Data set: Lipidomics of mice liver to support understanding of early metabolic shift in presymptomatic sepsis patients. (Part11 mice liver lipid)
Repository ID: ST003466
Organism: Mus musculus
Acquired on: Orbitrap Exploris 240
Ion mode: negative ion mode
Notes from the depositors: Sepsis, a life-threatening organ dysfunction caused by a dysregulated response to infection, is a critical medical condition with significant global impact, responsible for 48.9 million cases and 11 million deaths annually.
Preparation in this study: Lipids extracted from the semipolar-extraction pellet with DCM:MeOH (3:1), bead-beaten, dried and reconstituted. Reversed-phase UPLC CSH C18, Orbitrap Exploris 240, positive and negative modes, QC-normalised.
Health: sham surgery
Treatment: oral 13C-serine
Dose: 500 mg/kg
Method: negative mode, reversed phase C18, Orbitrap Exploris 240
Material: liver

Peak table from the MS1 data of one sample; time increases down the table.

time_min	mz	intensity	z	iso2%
13.86	520.910	9.7e4	-	-
13.86	735.558	9.5e4	-	-
13.86	964.631	9.3e4	1	-
13.86	219.845	9.1e4	-	-
13.86	1382.217	9.0e4	-	-
13.87	818.628	4.5e5	1	50
13.87	896.644	3.2e5	1	-
13.87	1265.231	2.1e5	-	-
13.87	1304.209	1.1e5	-	-
13.87	1270.225	8.8e4	-	-
13.88	1186.179	1.1e5	-	-
13.88	833.673	8.9e4	-	-
13.88	1372.168	8.8e4	-	-
13.89	758.591	6.2e5	1	-
13.89	703.581	5.0e5	1	-
13.89	804.581	1.9e5	-	-
13.89	1345.159	9.5e4	-	-
13.89	718.855	8.9e4	-	-
13.90	395.908	9.3e4	-	-
13.91	654.559	4.0e5	-	-
13.91	1337.195	3.3e5	1	-
13.91	1263.140	3.2e5	-	-
13.93	1038.235	5.1e5	1	68
13.93	1326.175	3.8e5	1	-
13.93	1260.287	3.7e5	1	108
13.93	203.074	3.5e5	-	-
13.93	1361.289	3.4e5	1	97
13.93	1037.234	3.4e5	-	-
13.93	1011.200	2.5e5	-	-
13.93	804.106	2.4e5	1	-
13.93	644.850	2.3e5	-	-
13.93	227.496	2.0e5	-	-
13.93	1272.304	1.7e5	-	-
13.93	1359.300	1.7e5	-	-
13.94	951.233	5.1e5	-	-
13.94	521.083	4.7e5	-	-
13.94	446.905	4.2e5	-	-
13.94	790.145	3.3e5	-	-
13.94	1012.200	3.2e5	1	58
13.94	1367.258	2.5e5	1	87
13.94	803.105	2.3e5	-	-
13.94	1026.242	2.1e5	1	-
13.94	937.108	2.0e5	-	-
13.94	300.902	1.7e5	-	-
13.94	254.917	1.4e5	-	-
13.94	1207.061	1.3e5	-	-
13.95	952.235	5.1e5	1	35
13.95	913.662	4.9e5	1	-
13.95	201.071	4.4e5	-	-
13.95	1346.223	3.5e5	1	85
13.95	1336.196	3.4e5	-	-
13.95	1102.256	3.1e5	-	-
13.95	522.083	2.8e5	-	-
13.95	981.649	2.8e5	-	-
13.95	1026.254	2.7e5	-	-
13.95	1387.260	2.2e5	-	-
13.95	1185.187	2.1e5	-	-
13.95	936.111	2.0e5	-	-
13.95	294.885	2.0e5	-	-
13.95	935.114	1.9e5	-	-
13.95	1375.185	1.8e5	-	-
13.95	430.860	1.1e5	-	-
13.96	1203.173	6.6e5	1	-
13.96	1151.187	4.5e5	-	-
13.96	1162.161	3.7e5	-	-
13.96	1207.172	3.6e5	1	-
13.96	609.557	1.3e5	-	-
13.97	1180.186	2.7e5	1	-
13.97	1156.185	1.8e5	-	-
13.98	1277.102	4.7e5	-	-
13.98	1380.222	9.8e4	-	-
13.99	1194.155	2.0e5	1	81
13.99	1193.157	1.3e5	-	-
13.99	1202.197	1.2e5	-	-
13.99	702.810	8.9e4	-	-
14.00	1303.213	1.1e5	-	-
14.01	1305.216	1.1e5	-	-
14.01	1313.198	8.7e4	-	-
14.02	1163.164	1.7e5	1	-
14.02	1245.143	1.0e5	1	101
14.02	1331.035	1.0e5	1	-
14.04	507.121	5.6e5	1	30
14.04	1120.241	4.3e5	1	39
14.04	970.192	4.3e5	-	-
14.04	1114.228	3.7e5	-	-
14.04	995.077	2.4e5	1	78
14.04	1235.254	2.3e5	1	-
14.04	1156.165	1.9e5	-	-
14.04	1233.260	1.8e5	1	-
14.04	1319.144	1.8e5	1	-
14.04	1146.133	1.8e5	1	43
14.04	1144.133	1.4e5	1	-
14.04	1038.235	1.2e5	-	-
14.04	972.191	1.0e5	-	-
14.04	607.328	9.8e4	-	-
14.04	805.104	9.0e4	-	-
14.05	1125.208	6.5e5	-	-
14.05	637.589	1.6e5	-	-
14.05	1215.229	1.2e5	1	86
14.06	789.144	5.3e5	1	55
